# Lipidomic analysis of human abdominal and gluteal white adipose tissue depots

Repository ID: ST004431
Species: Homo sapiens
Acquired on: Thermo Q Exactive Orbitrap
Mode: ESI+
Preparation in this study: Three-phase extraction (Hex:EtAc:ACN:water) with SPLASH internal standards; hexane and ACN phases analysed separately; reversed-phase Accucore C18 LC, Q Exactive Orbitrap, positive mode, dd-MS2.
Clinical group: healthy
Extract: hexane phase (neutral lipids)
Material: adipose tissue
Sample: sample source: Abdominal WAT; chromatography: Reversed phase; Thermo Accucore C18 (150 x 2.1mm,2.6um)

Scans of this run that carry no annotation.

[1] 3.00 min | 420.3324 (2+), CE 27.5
736.4379 3
318.8451 4
294.8791 10
284.8501 4
249.8983 6
228.6708 3
216.9224 4
209.1904 9
195.1229 100
191.1795 40
180.8944 3
177.1123 7
171.1384 10
164.9205 11
158.9639 3
153.1277 18
151.1482 3
151.0965 16
149.1326 12
149.1178 3
135.1170 85
133.0862 24
125.0964 6
121.1014 20
109.1016 21
107.0858 11
107.0707 5
96.9643 17
95.0861 22
90.9771 6
89.0603 32
83.0862 12
80.9485 4
69.0706 6
60.0816 5

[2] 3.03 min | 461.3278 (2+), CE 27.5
756.8180 5
615.9244 5
343.1329 6
327.2017 8
283.1756 7
276.8318 5
239.1494 9
205.9376 4
191.1798 25
181.1758 4
177.1125 17
164.9208 9
149.1327 5
149.1176 11
135.1171 70
134.0896 8
133.0861 86
121.1015 24
119.0859 8
109.1018 5
107.0861 14
107.0707 10
99.8568 4
96.9642 44
95.0859 5
93.0705 5
90.9307 4
89.0603 100
87.0448 7
83.0862 9
82.9457 5
80.9484 5
70.5234 4
69.7929 5
67.6875 4
65.2226 4

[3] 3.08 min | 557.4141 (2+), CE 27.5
712.7997 7
522.5873 7
499.0793 11
465.0791 6
394.8002 5
370.2661 6
300.2300 6
295.1389 5
278.8936 16
264.0288 6
256.2681 6
177.1123 34
174.0325 6
167.2097 5
164.9210 20
154.9789 5
149.1174 15
147.8509 5
134.0896 7
133.0862 86
117.0914 8
116.6878 6
107.0708 9
105.0701 6
97.9286 5
96.9630 12
94.0058 5
90.0637 10
89.0603 100
87.0447 13
85.1018 15
83.0862 6
82.9455 8
80.9486 8
78.5082 5

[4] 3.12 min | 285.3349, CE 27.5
285.3348 100
268.1290 1
267.1953 1
244.9014 2
164.9207 37
123.1172 1
109.1017 2
97.0653 1
96.9636 4
95.0861 1
89.0604 1
85.0655 2
83.0861 1
81.0705 2
80.9485 6
71.0864 1
57.0707 1

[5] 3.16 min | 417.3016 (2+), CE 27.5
658.0541 6
376.9250 6
357.1474 30
327.2008 9
283.2375 5
283.1752 28
257.4601 6
239.1491 19
222.8794 14
220.9343 10
209.7852 7
195.1230 8
191.1795 17
177.1124 21
164.9207 12
151.0968 5
149.1330 7
149.1175 12
135.1171 88
133.0861 66
126.5131 6
121.1014 25
113.2227 6
107.9671 6
107.0859 15
107.0705 9
99.8854 5
96.9633 36
90.9771 13
89.0603 100
83.0862 12
82.9455 24
80.9484 14
71.0862 7
65.5532 92
60.6885 6

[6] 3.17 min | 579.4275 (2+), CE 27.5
942.4894 9
916.9015 10
712.1338 9
682.6119 10
627.0710 9
426.7830 10
385.1789 21
310.3147 9
251.4035 8
238.5847 7
227.7692 9
221.1393 12
211.2224 8
177.1126 29
164.9208 13
155.0991 20
141.8668 10
133.0861 88
117.0914 14
96.9644 40
95.1772 8
89.0604 100
87.0446 28
85.1018 15
80.9485 16

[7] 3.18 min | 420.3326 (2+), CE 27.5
294.8788 12
284.8511 5
249.8983 11
228.9849 4
209.1905 10
195.1231 94
191.1797 47
180.8949 3
177.1127 10
171.1381 14
164.9207 16
158.9643 4
153.1277 19
151.0967 22
149.1328 11
149.1176 6
135.1171 100
133.0861 28
125.0967 6
121.1016 19
109.1016 13
107.0859 12
107.0708 8
97.1020 3
97.0654 3
96.9653 14
96.9619 4
96.9225 3
95.0861 25
90.9774 6
89.0603 30
83.0862 16
80.9485 7
69.0707 6
60.0816 5

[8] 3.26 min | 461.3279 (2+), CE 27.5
649.4451 5
560.6782 5
327.2008 8
283.1752 10
257.1183 5
239.1493 10
191.1796 17
177.1123 23
164.9211 7
149.1326 9
149.1175 15
136.1203 7
135.1171 76
133.0862 86
121.1016 19
119.0856 7
112.5330 5
107.9595 5
107.0859 14
107.0707 16
96.9659 9
96.9631 11
93.0705 5
89.0604 100
87.0446 11
83.0862 14
82.0514 5
80.9484 5
76.0184 5
71.0862 5
66.3768 7
66.3754 8
66.3740 6
66.3724 6
66.3691 27
66.3669 10

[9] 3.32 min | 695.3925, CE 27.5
695.3921 100
422.0830 3
371.1631 5
363.3806 3
353.2404 4
332.8931 4
216.1245 3
184.0739 4
141.9010 3
117.0914 5
96.9648 8
89.0601 4
87.0446 5
76.9275 3
59.0500 8

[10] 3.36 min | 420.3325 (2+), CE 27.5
340.8272 3
318.8455 6
294.8789 12
253.2163 5
249.8984 9
226.9515 4
216.9231 5
209.1906 10
195.1230 100
191.1797 48
180.8947 4
177.1126 7
171.1383 45
164.9209 12
153.1276 20
151.0966 18
149.1329 15
149.1174 4
135.1171 84
133.0862 29
125.0966 4
121.1015 20
109.1017 14
107.0860 14
107.0708 5
97.0654 3
96.9647 21
95.0861 27
93.0704 4
90.9772 6
89.0603 29
83.0862 16
80.9485 7
69.0706 7
60.0816 7
59.0499 3

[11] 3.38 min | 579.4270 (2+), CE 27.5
949.1501 8
911.3748 7
758.2811 7
639.0991 7
633.8638 7
466.8903 7
415.7426 6
385.1801 12
368.8217 12
290.8680 7
275.4267 6
274.8831 7
232.9080 7
231.5983 6
206.1847 6
203.8716 6
199.1258 7
177.1124 26
149.1174 10
146.0937 7
133.0862 70
117.0917 9
111.1176 7
100.2824 5
97.9450 6
96.9624 13
89.0603 100
88.8387 5
87.2224 6
87.0447 12
85.1017 8

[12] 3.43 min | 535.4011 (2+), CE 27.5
895.4119 6
731.7521 5
710.1180 6
694.7781 6
557.8471 7
524.5703 5
521.7896 5
486.2113 5
465.1373 5
440.9535 6
431.4262 5
424.9398 5
357.1474 7
350.7398 6
347.9019 5
222.1690 5
221.1385 6
221.0205 5
203.4370 5
198.8931 5
177.1124 37
164.9209 7
149.1174 19
133.0862 88
128.2659 5
107.0708 6
96.9648 16
96.9620 4
94.1431 4
89.0603 100
88.7601 5
87.0447 12
85.1018 13
80.9485 13
80.0551 6
75.0787 5

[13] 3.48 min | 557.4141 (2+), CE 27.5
1044.8790 4
936.6743 4
837.5582 4
739.5690 5
598.0311 4
499.0787 8
221.1392 7
199.1251 5
182.3581 4
177.1123 29
170.8566 4
164.9209 18
161.0242 4
153.1814 4
150.1208 4
149.1175 12
137.9228 4
134.0895 7
133.0862 83
126.4961 4
124.0810 7
121.9951 3
121.8637 4
117.0912 6
105.0697 3
102.0681 5
98.2875 3
97.1018 6
96.9640 13
89.0603 100
87.0447 13
85.1018 10
81.3804 3
80.9486 4
80.0552 4
77.2890 3

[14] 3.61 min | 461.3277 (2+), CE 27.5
734.8490 5
526.3901 4
509.9222 4
371.2284 4
327.2026 5
283.1748 8
246.1408 4
239.1491 7
195.1229 6
193.2733 4
191.1799 14
177.1125 19
169.7000 4
164.9207 8
149.1329 10
149.1175 10
136.1206 6
135.1170 55
133.0861 88
128.6194 4
121.1015 17
119.0861 6
109.1018 7
107.0860 9
107.0706 9
96.9634 14
93.0704 7
89.0603 100
87.0447 7
85.1019 5
83.0862 11
80.9485 7
71.0863 4
68.6861 3
66.1865 30
66.1849 4

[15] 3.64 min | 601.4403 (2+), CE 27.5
1006.9133 5
948.0416 6
680.9053 5
646.4206 5
503.0699 5
420.4854 5
420.4494 5
371.1620 7
327.1999 7
259.1152 6
221.1390 5
180.5090 4
177.1124 35
176.1225 6
173.4961 4
164.9209 6
149.1175 13
143.4084 4
134.0896 5
133.0862 90
126.8580 4
124.0811 6
123.6154 4
117.0915 9
116.8942 4
107.0707 8
102.0682 7
96.9653 14
96.9620 8
91.0337 4
89.0603 100
87.0448 21
85.1018 12
85.0811 5

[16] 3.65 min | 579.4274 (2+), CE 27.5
1123.9684 7
1042.4747 8
691.0795 8
570.2870 7
426.7829 9
400.5709 6
387.3686 7
385.1802 10
368.8228 14
358.1514 12
290.8669 7
249.8979 7
232.9081 7
224.6760 8
222.8790 10
204.8410 6
192.1068 6
177.1122 35
177.1059 7
159.5941 7
149.1175 21
135.3010 6
133.0861 90
117.0915 12
107.0707 10
97.1019 10
96.9647 22
89.0603 100
87.0446 21
85.1020 15
84.7953 6
83.0864 7
80.0551 7

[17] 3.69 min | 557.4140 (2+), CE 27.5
968.7967 3
770.7598 4
735.5426 4
499.0793 11
371.1663 4
339.0483 4
278.8935 6
221.6919 3
221.1383 4
216.9223 6
203.1278 3
199.1258 4
177.1124 32
175.0970 5
164.9208 18
159.3077 3
149.1175 11
146.0943 4
134.0894 4
133.0862 88
131.0707 6
130.0861 5
121.9163 3
117.0912 10
111.1172 4
107.0707 6
102.0678 4
99.1176 3
96.9633 17
90.0636 3
89.0603 100
87.0447 15
85.1018 16
83.0860 3
80.9484 4
80.0551 5

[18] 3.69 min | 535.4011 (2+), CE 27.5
935.5729 4
932.3651 4
811.4575 4
780.3539 3
735.0114 4
602.5656 4
500.3124 4
450.7756 4
357.1483 4
283.1763 5
222.8795 4
221.1387 7
197.6261 4
177.1124 21
164.9210 4
162.1799 4
149.1176 13
146.0944 4
142.0915 4
135.1168 5
133.0862 71
131.0708 4
129.9223 4
124.0811 4
117.0913 6
107.0707 5
102.0683 10
97.1017 6
96.9657 6
96.9625 7
95.2661 4
89.0603 100
87.0446 7
85.1018 17
83.4081 4
80.9486 4

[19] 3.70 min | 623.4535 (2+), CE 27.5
1223.4590 7
1155.7396 6
1114.1388 6
1049.2722 7
900.8310 6
870.0255 7
726.2025 7
678.7559 6
669.1263 6
582.8554 7
571.8560 7
555.0901 8
553.4027 6
547.1606 9
448.8884 7
368.8205 6
357.1469 22
294.6046 6
226.8352 7
221.1385 12
177.1123 38
168.2053 7
164.9205 10
149.1174 15
149.0729 7
133.0862 94
131.0709 8
124.0811 12
117.0914 10
111.1177 6
102.0680 14
97.1018 8
96.9661 14
96.9627 23
89.0603 100
87.0446 22

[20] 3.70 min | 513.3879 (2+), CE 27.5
1024.8369 3
1023.4182 3
834.0461 3
829.1727 3
724.3481 3
385.1781 6
360.7924 3
343.1304 7
224.8751 4
221.1388 3
177.1126 25
164.9207 100
155.0992 7
149.1175 12
134.0894 8
133.0862 65
124.0808 7
107.0706 9
102.0680 4
97.1019 4
96.9659 5
96.9626 7
91.0760 4
89.0603 74
87.0446 10
85.1017 12
71.0862 11

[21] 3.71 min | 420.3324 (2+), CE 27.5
360.8951 4
318.8470 4
294.8786 14
284.8503 9
249.8984 10
226.9515 4
216.9228 6
209.1904 8
195.1230 92
191.1796 44
177.1122 7
171.1381 44
164.9205 16
153.1275 20
151.0965 15
149.1328 10
149.1175 5
135.1170 100
133.0862 22
121.1016 20
109.1015 17
107.0859 12
107.0708 8
97.0654 4
96.9630 9
95.0861 29
93.0703 4
90.9772 6
89.0603 29
83.0861 13
80.9485 6
69.0707 4
65.8903 8
65.8883 20
60.0816 7
59.0499 4

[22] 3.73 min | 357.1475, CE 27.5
357.1474 100
302.8697 2
296.2951 2
292.7919 2
272.8807 2
242.2482 7
240.2325 6
220.9348 24
220.2697 2
162.0697 2
149.8216 2
144.9844 2
130.0328 1
116.0711 6
96.9652 3
96.9622 2
95.0861 2
90.9772 38
80.9484 2
65.9147 1

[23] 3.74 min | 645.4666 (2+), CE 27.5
1286.7555 6
915.8141 6
759.7900 6
758.4650 6
695.7269 6
694.5378 5
508.8936 5
450.3076 5
449.5344 5
424.8353 6
406.0777 6
390.7734 5
357.1460 7
306.8520 6
288.9227 25
283.1765 6
263.3508 5
259.1147 5
221.1389 5
217.1767 5
197.7057 5
179.3706 5
177.1125 28
164.9209 11
155.0996 7
149.1177 12
137.2349 5
134.0894 6
133.0862 100
131.0707 7
126.6264 5
117.0916 15
102.0680 7
97.1015 5
96.9641 24
89.0603 99

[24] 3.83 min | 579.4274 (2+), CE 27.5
964.3353 7
819.3442 6
712.9907 6
590.0538 7
509.6407 7
426.7816 7
385.1779 9
368.8229 6
358.1505 10
322.3522 6
300.8943 6
290.8674 7
282.5946 6
265.1640 5
243.4131 6
232.9081 6
229.8682 7
201.6649 6
192.5846 5
184.4238 6
177.1124 36
168.1075 7
164.9207 7
155.0991 6
150.8528 6
149.1175 15
133.0862 84
117.0915 13
115.0753 6
107.6418 5
96.9638 39
95.0866 6
89.0603 100
87.0447 25
85.1019 16
83.0862 7

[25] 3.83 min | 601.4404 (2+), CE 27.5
1110.3278 5
994.6384 4
918.6675 4
849.4479 5
512.3184 4
502.8654 4
417.8904 4
386.1790 4
376.8978 4
358.1674 4
340.4025 4
316.0391 4
296.7993 4
229.0204 4
221.1385 11
199.1256 5
193.0912 4
181.6857 4
177.1121 33
155.0992 6
149.1173 14
146.0938 4
134.0895 5
133.0862 96
131.0706 9
117.0914 11
107.0707 6
102.0681 7
98.9095 4
97.1015 7
96.9659 6
96.9631 9
89.0603 100
87.0446 15
85.1018 15
83.0859 5

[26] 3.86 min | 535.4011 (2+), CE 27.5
1064.8250 4
756.0795 4
361.4829 3
286.9838 4
267.2776 5
221.1386 8
177.1123 30
164.9206 3
155.0989 4
150.8030 3
149.1174 14
146.0936 5
143.9501 3
135.7929 4
133.0861 82
131.0709 6
130.0864 4
124.0809 9
117.0914 9
111.1172 5
107.0706 8
106.0414 3
102.0681 6
97.1017 7
96.9645 30
89.0603 100
88.0479 4
87.9055 3
87.0447 17
85.1019 17
83.0863 4
80.9485 5
80.0551 8

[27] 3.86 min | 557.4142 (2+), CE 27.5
953.6917 5
923.5730 4
904.9996 4
830.1474 4
816.2899 4
802.7608 4
522.4617 4
499.0790 18
438.8650 5
327.2018 4
288.9214 5
285.1248 4
283.1750 4
278.8938 6
253.1958 5
220.9353 5
177.1123 26
164.9209 16
156.4435 4
149.1175 18
134.0896 6
133.0861 82
131.0707 7
124.0808 5
117.9897 4
117.0915 7
107.0708 6
96.9643 25
96.9614 7
95.7311 4
90.0638 4
89.0603 100
87.0446 16
85.1018 15
80.9485 7
80.0552 9

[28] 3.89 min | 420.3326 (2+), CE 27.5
294.8783 12
284.8505 4
249.8985 14
216.9231 9
209.1902 6
195.1230 100
191.1796 44
177.1123 8
171.1382 19
164.9207 15
158.9639 4
153.1276 22
151.1483 3
151.0966 17
149.1327 11
135.1170 89
133.0861 23
125.0964 5
121.1014 17
109.1016 17
107.9672 5
107.0860 15
107.0707 8
97.0652 6
96.9647 20
96.9224 3
95.0861 24
93.0705 5
90.9772 9
89.0603 31
83.0862 14
80.9485 10
71.0863 4
69.0706 7
60.0817 12
59.0499 5

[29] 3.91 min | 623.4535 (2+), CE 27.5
1138.4574 5
981.5908 5
879.4156 4
743.5997 4
711.8671 5
694.5906 5
684.4411 4
665.2684 4
506.8202 4
487.1065 5
403.0920 4
357.1474 16
340.3205 5
221.1389 7
199.1254 6
192.4708 4
177.1123 30
163.4607 4
155.0991 7
151.2791 4
149.1175 18
146.0943 6
135.1175 5
133.0862 98
131.0705 9
127.5805 4
125.6801 4
124.0810 11
117.0914 14
116.2670 4
102.0681 6
97.1018 8
96.9648 16
90.9772 5
89.0603 100
87.0447 21

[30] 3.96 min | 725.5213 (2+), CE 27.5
1214.0607 3
1199.9990 4
874.4751 3
694.8860 4
597.9144 4
557.1879 4
485.6358 3
357.1496 3
320.4236 3
313.7151 3
306.8519 5
283.1755 6
232.8979 3
229.5800 3
223.1541 4
221.1386 10
199.1257 12
178.7608 3
178.1157 3
177.1124 43
175.0970 4
168.1074 4
164.9208 3
161.1174 3
159.1020 4
155.0994 7
149.1175 5
146.0938 4
133.0862 100
131.0708 6
124.0811 4
117.0914 15
115.0757 3
102.4362 3
102.0680 6
